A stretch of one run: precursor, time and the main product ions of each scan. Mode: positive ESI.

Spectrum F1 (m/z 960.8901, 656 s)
100.113=9%
175.075=3%
415.362=6%
441.369=4%
603.534=8%
617.453=3%
630.545=2%
631.569=3%
632.582=3%
633.582=9%
635.588=2%
645.493=4%
645.522=11%
659.593=3%
660.601=2%
673.513=17%
693.650=3%
737.641=100%
925.791=10%
943.787=18%
943.819=31%

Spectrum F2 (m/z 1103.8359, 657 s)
195.030=2%
453.167=4%
803.684=6%
805.714=3%
831.744=3%
908.534=3%
909.785=100%
935.806=2%
936.573=3%
1007.605=2%
1008.602=3%
1018.877=2%
1022.618=5%
1022.634=4%
1043.732=4%
1043.797=3%
1068.714=3%
1087.038=3%

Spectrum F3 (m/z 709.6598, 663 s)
59.063=28%
133.086=1%
195.035=2%
221.137=1%
237.083=1%
265.162=1%
300.285=1%
369.356=1%
410.395=1%
427.358=1%
445.367=1%
456.001=1%
594.530=1%
594.542=1%
628.061=1%
646.429=1%
649.858=1%
650.142=1%
656.556=1%
700.936=2%
701.430=1%
701.479=1%
709.660=100%

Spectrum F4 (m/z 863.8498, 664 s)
561.518=2%
562.523=7%
563.537=46%
564.539=90%
565.554=18%
566.557=31%
575.497=5%
576.504=11%
577.513=10%
578.519=17%
589.552=41%
590.556=100%
591.568=5%
592.576=11%
603.535=4%
604.537=8%
846.799=29%

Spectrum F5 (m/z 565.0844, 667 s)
116.968=3%
195.036=27%
268.954=3%
310.994=5%
329.010=14%
353.041=3%
371.055=100%
565.083=10%

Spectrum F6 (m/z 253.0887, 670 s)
59.063=45%
88.938=3%
114.953=2%
116.968=76%
134.979=6%
152.989=3%
193.004=2%
195.036=100%
253.090=12%

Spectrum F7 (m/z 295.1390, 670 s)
116.968=56%
134.980=6%
152.988=2%
195.037=100%
196.040=2%
237.083=99%
295.137=4%

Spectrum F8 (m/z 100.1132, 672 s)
53.041=4%
55.058=100%
83.088=70%
100.114=46%

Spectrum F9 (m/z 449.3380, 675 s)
59.063=100%
104.992=3%
116.969=7%
195.036=72%
196.037=2%
197.035=5%
197.047=7%
238.997=5%
255.001=4%
272.979=3%
284.990=11%
293.016=7%
344.991=3%
367.250=13%
368.343=7%
369.286=23%
388.964=10%
389.202=13%
389.347=7%
405.019=14%
449.332=92%

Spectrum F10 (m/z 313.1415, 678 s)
59.061=6%
65.041=7%
91.056=80%
105.028=9%
133.972=4%
149.023=100%
159.114=2%
187.026=6%
187.038=7%
192.974=2%
201.140=5%
205.089=33%
217.016=4%
240.124=4%
252.989=4%
253.030=5%
253.078=12%
256.097=3%
267.095=5%
268.099=3%
269.040=7%
278.182=6%
284.089=4%
295.086=11%
295.210=4%
296.208=10%

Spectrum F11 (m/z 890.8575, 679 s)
575.499=7%
575.529=2%
577.522=7%
589.557=15%
591.568=100%
593.583=39%
603.527=17%
605.543=5%
617.582=62%
619.602=19%
645.612=9%
873.819=19%

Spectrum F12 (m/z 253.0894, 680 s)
59.063=40%
88.938=3%
114.953=3%
116.968=75%
134.978=6%
152.989=3%
193.004=2%
195.036=100%
253.090=11%

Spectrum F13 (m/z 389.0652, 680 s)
116.968=29%
134.979=4%
152.989=2%
195.036=100%
371.055=22%
389.066=8%

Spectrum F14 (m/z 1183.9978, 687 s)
429.372=71%
430.381=1%
445.365=24%
503.417=2%
1183.994=100%

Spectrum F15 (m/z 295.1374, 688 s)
116.968=60%
134.979=7%
152.990=3%
195.037=100%
196.040=3%
237.083=100%
295.139=4%

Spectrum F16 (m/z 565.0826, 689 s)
116.968=3%
195.036=26%
268.951=3%
310.998=5%
329.006=14%
353.046=3%
371.055=100%
565.082=9%

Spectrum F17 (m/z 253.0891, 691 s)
59.063=45%
88.938=3%
114.952=3%
116.968=78%
134.979=7%
152.989=3%
195.036=100%
253.089=11%

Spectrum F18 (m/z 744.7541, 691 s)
57.073=3%
81.073=2%
83.088=3%
97.102=4%
111.118=4%
125.131=3%
184.074=9%
223.240=3%
251.284=2%
279.239=2%
298.274=5%
333.362=3%
411.310=2%
419.400=5%
447.492=42%
464.511=8%
517.498=3%
557.570=3%
603.535=4%
615.595=6%
684.388=3%
684.399=2%
709.524=4%
709.716=4%
727.558=4%
727.727=100%
744.764=86%

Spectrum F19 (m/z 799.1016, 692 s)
217.018=59%
393.037=3%
411.047=100%
587.064=5%
605.073=33%
799.104=18%

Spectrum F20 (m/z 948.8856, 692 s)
369.351=4%
535.454=1%
535.482=1%
549.479=3%
551.503=1%
563.493=1%
577.514=7%
579.529=1%
591.531=1%
647.585=1%
647.619=1%
648.626=1%
649.601=20%
651.606=13%
661.615=2%
661.635=1%
663.632=3%
675.626=13%
677.641=9%
689.638=3%
691.666=1%
703.655=1%
705.687=1%
913.836=1%
931.834=1%
931.863=1%
948.882=100%

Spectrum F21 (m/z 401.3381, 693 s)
59.063=6%
88.075=2%
159.119=2%
175.109=2%
195.035=3%
217.022=3%
238.996=7%
259.063=12%
269.110=2%
280.933=5%
280.988=2%
289.067=2%
296.959=10%
340.897=2%
340.939=2%
340.965=5%
340.997=6%
341.090=8%
343.093=5%
343.127=2%
343.147=3%
356.977=2%
383.256=3%
383.332=6%
384.182=2%
384.230=3%
384.351=3%
401.340=100%

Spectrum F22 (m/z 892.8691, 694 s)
59.063=2%
369.347=2%
549.486=6%
575.365=4%
577.522=12%
579.509=2%
591.566=15%
592.543=3%
593.531=2%
593.582=55%
605.528=2%
619.602=100%
621.612=16%
647.632=19%
649.625=2%
807.612=2%
827.664=10%
827.693=3%
834.605=3%
845.666=3%
857.703=12%
875.708=3%
875.848=14%

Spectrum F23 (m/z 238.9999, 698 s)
59.051=4%
59.066=4%
77.041=2%
80.949=8%
88.937=4%
91.053=3%
105.034=19%
112.961=2%
114.953=4%
116.968=64%
116.990=2%
117.090=2%
117.971=19%
118.976=4%
119.085=4%
134.980=2%
135.975=3%
152.887=4%
154.999=2%
163.076=38%
180.982=5%
180.994=2%
195.037=5%
196.039=18%
197.040=46%
197.073=2%
222.128=3%
239.000=100%

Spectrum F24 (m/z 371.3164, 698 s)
59.062=16%
116.968=46%
134.980=5%
152.991=3%
184.853=5%
195.037=100%
232.985=2%
252.957=2%
268.267=5%
268.948=13%
292.998=3%
295.007=4%
310.995=14%
329.007=19%
329.031=4%
353.043=11%
354.373=3%
371.313=7%

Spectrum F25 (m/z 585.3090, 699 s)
116.969=12%
134.976=3%
152.987=2%
195.036=100%
196.041=2%
197.040=2%
365.101=5%
371.067=3%
372.064=3%
373.064=3%
391.070=3%
391.101=2%
524.949=2%
525.230=2%
550.486=3%
568.388=2%
585.307=11%

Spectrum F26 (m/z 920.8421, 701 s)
367.331=2%
369.354=8%
621.549=2%
621.588=3%
623.574=98%
647.576=15%
649.600=2%
920.841=100%

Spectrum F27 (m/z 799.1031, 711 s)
217.018=58%
393.037=3%
411.047=100%
587.060=4%
605.073=31%
799.104=17%

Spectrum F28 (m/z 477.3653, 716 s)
59.063=84%
105.031=13%
195.036=100%
217.019=59%
223.030=29%
259.068=14%
269.034=24%
283.157=17%
283.220=33%
314.982=27%
320.958=15%
356.924=22%
357.001=24%
365.103=14%
372.954=20%
372.992=28%
390.996=22%
395.223=19%
416.923=13%
416.979=18%
417.018=32%
417.053=93%
417.163=25%
417.346=19%
441.326=16%
442.320=30%
460.256=14%
460.288=36%

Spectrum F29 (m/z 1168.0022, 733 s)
429.372=100%
430.383=2%
445.366=36%
503.419=4%
1167.994=82%

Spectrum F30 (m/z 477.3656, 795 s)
59.063=39%
116.966=7%
195.036=31%
201.046=5%
217.015=23%
223.026=12%
226.993=5%
238.998=6%
259.069=6%
269.033=7%
283.140=7%
283.224=10%
314.985=8%
345.094=5%
356.910=6%
356.928=13%
356.958=9%
357.009=11%
372.940=10%
372.956=3%
372.987=15%
416.966=11%
416.985=4%
417.052=57%
442.321=7%
460.250=4%
460.277=9%
477.369=100%

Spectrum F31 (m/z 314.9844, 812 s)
59.062=21%
98.977=14%
116.969=12%
125.933=11%
134.987=11%
149.058=24%
150.970=10%
159.034=22%
168.981=14%
184.979=15%
194.958=47%
194.995=23%
217.023=12%
219.092=14%
227.025=33%
232.936=31%
232.992=100%
242.188=21%
254.980=72%
255.004=25%
255.044=22%
256.968=45%
256.989=11%
274.970=24%
279.235=11%
280.236=20%
298.252=15%
298.276=47%

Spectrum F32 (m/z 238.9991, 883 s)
59.052=4%
59.062=1%
77.040=2%
80.949=11%
88.938=4%
98.976=2%
100.975=2%
105.034=16%
114.951=2%
115.955=1%
116.969=61%
117.973=19%
118.976=4%
134.979=2%
152.891=1%
160.988=3%
163.075=36%
180.978=12%
195.037=5%
196.038=20%
197.041=57%
222.155=2%
239.000=100%

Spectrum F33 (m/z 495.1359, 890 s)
216.953=2%
217.017=17%
239.001=8%
259.065=100%
301.077=12%
301.144=5%
344.979=2%
374.942=9%
374.993=7%
390.968=5%
413.267=7%
434.939=5%
435.034=4%
435.057=2%
495.137=41%

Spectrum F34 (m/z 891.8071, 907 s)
59.062=6%
365.113=1%
592.538=1%
603.533=1%
806.544=1%
806.573=2%
809.588=1%
809.652=1%
831.856=1%
891.807=100%

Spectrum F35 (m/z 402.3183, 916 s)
59.063=13%
154.936=9%
156.963=9%
174.972=9%
195.037=11%
214.955=25%
217.019=13%
237.970=51%
238.998=13%
256.964=78%
257.000=26%
274.976=11%
275.010=9%
281.961=42%
282.026=9%
283.263=20%
297.942=8%
300.997=8%
339.948=8%
341.944=100%
342.090=14%
344.078=22%
367.289=15%
384.326=9%
385.207=9%
385.236=13%
385.296=70%
385.337=9%

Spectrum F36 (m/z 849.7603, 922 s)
59.064=3%
195.036=1%
549.490=5%
550.492=12%
551.505=2%
552.508=4%
564.511=1%
575.496=7%
576.501=15%
577.518=5%
578.522=10%
604.540=1%
789.468=1%
789.860=1%
789.916=1%
847.062=1%
849.765=100%

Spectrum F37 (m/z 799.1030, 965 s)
217.018=63%
393.035=3%
411.046=100%
587.056=6%
605.073=28%
799.102=16%

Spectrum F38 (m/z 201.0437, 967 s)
54.988=8%
59.062=3%
71.953=6%
82.015=5%
82.999=21%
98.941=20%
98.976=100%
99.980=36%
101.007=6%
111.045=3%
114.095=6%
114.935=13%
115.095=4%
124.025=20%
140.002=8%
140.985=11%
141.001=13%
141.048=14%
141.959=3%
142.035=74%
158.995=3%
159.013=3%
159.968=13%
160.003=12%
160.040=13%
182.996=3%
183.108=8%
201.044=55%

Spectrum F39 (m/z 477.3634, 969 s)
59.063=78%
195.034=45%
217.015=30%
223.026=26%
241.097=18%
254.865=16%
259.068=18%
261.027=17%
263.031=17%
263.093=18%
298.888=22%
314.984=28%
345.086=24%
356.917=37%
356.958=33%
357.001=40%
357.145=17%
372.935=44%
372.965=20%
389.100=16%
416.267=20%
416.936=18%
416.972=26%
416.995=24%
417.050=100%
433.022=22%
434.968=15%
459.277=21%

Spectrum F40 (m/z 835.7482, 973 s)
59.063=4%
184.073=7%
185.076=3%
445.205=12%
505.219=3%
535.476=5%
536.475=4%
561.473=4%
562.502=3%
564.507=4%
641.451=5%
641.507=4%
652.597=16%
715.457=58%
716.456=13%
731.978=7%
773.979=3%
774.427=4%
775.389=5%
775.423=4%
775.477=19%
775.838=3%
776.027=4%
776.120=4%
776.534=4%
776.586=14%
777.617=3%
835.745=100%

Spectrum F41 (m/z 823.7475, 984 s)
59.062=3%
523.457=1%
523.486=1%
524.471=3%
524.490=1%
549.486=7%
550.473=6%
550.495=9%
551.497=4%
552.494=4%
552.515=5%
564.509=1%
578.516=2%
640.598=2%
659.989=2%
763.505=1%
763.553=9%
764.552=1%
764.575=1%
806.660=1%
806.697=1%
823.741=100%

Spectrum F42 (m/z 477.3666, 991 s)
59.063=44%
195.037=31%
217.024=20%
223.027=16%
254.894=13%
256.958=16%
261.031=10%
263.088=11%
283.126=20%
283.222=18%
298.888=15%
312.935=11%
314.925=13%
314.986=20%
345.090=20%
356.962=10%
356.999=16%
359.034=9%
372.955=13%
372.984=14%
373.133=13%
374.969=11%
416.980=30%
417.051=78%
442.320=13%
460.182=10%
460.240=10%
477.371=100%

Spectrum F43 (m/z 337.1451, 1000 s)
59.063=33%
98.977=3%
116.968=6%
126.092=3%
128.953=3%
143.117=4%
174.919=8%
195.035=16%
196.040=10%
198.961=2%
201.046=22%
216.948=16%
217.016=10%
217.043=3%
217.954=3%
232.973=15%
237.083=10%
238.088=11%
254.976=5%
256.967=6%
276.888=2%
276.965=7%
276.993=2%
277.026=24%
277.113=2%
279.093=100%
295.040=4%
337.144=42%

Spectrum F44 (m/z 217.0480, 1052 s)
54.988=5%
71.953=3%
97.991=5%
98.976=100%
130.909=3%
157.020=9%
158.013=94%
176.023=5%

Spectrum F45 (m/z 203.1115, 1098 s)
82.999=100%
84.000=2%
98.977=3%
101.010=100%
101.952=4%
101.972=6%
111.006=12%
119.020=8%
124.028=2%
125.026=3%
125.073=6%
142.976=3%
143.019=26%
143.055=98%
155.086=4%
161.032=5%
161.066=15%
167.082=7%
185.090=6%
203.112=21%

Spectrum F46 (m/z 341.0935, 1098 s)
59.063=4%
98.975=9%
100.974=4%
132.926=2%
152.063=5%
154.928=3%
158.901=5%
158.995=8%
165.071=3%
167.085=4%
172.939=4%
214.952=22%
218.977=3%
219.020=5%
220.937=9%
220.951=8%
220.996=3%
229.039=3%
236.931=3%
247.046=3%
258.956=6%
258.977=5%
259.061=6%
260.960=7%
296.859=2%
296.953=22%
296.995=2%
341.096=100%

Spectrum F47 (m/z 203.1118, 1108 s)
82.999=88%
84.000=3%
95.063=6%
98.981=4%
101.010=100%
101.975=11%
102.965=5%
102.976=6%
109.077=8%
111.004=7%
119.016=7%
119.020=3%
125.023=8%
125.072=5%
139.087=2%
143.020=30%
143.029=11%
143.056=90%
161.029=15%
161.067=14%
161.098=2%
167.081=9%
170.114=3%
185.091=8%
203.113=13%

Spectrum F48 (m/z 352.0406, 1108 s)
146.873=32%
148.891=24%
148.909=3%
232.982=100%
250.990=27%
274.950=10%
292.018=17%
293.007=83%
311.016=12%
335.199=6%

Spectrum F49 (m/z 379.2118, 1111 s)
98.975=2%
149.022=3%
154.932=10%
172.945=8%
196.943=12%
198.961=3%
214.954=100%
216.951=2%
232.964=8%
256.965=22%
256.999=13%
257.968=4%
258.962=33%
260.956=3%
274.977=3%
275.012=7%
276.980=2%
318.974=2%
319.003=10%

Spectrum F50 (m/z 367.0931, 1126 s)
59.063=76%
195.034=3%
263.017=7%
307.013=3%
309.042=100%
323.032=3%
340.084=13%
367.094=81%

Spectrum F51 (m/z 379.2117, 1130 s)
98.976=3%
149.022=4%
154.933=10%
172.944=6%
196.942=10%
198.959=2%
214.954=100%
232.963=6%
256.964=22%
257.001=13%
257.969=4%
258.962=36%
260.956=2%
274.973=3%
275.012=7%
276.973=5%
280.100=2%
318.998=12%

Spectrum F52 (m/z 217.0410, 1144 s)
54.989=5%
71.953=3%
97.992=5%
98.976=100%
114.917=3%
157.019=20%
158.012=60%
158.999=3%
173.080=4%
176.025=2%

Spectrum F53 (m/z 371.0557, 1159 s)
59.063=62%
109.099=2%
116.969=42%
129.052=2%
129.057=3%
129.062=2%
134.979=5%
148.890=5%
195.035=70%
232.980=19%
268.267=13%
268.278=4%
268.949=5%
292.997=12%
293.013=4%
311.004=14%
329.005=11%
354.346=6%
371.054=100%

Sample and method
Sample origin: Homo sapiens
Clinical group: treatment-resistant depression
Method: QTOF positive mode
Material: blood plasma
Time: about 3 weeks, before tenth ECT
Treatment: electroconvulsive therapy
Study: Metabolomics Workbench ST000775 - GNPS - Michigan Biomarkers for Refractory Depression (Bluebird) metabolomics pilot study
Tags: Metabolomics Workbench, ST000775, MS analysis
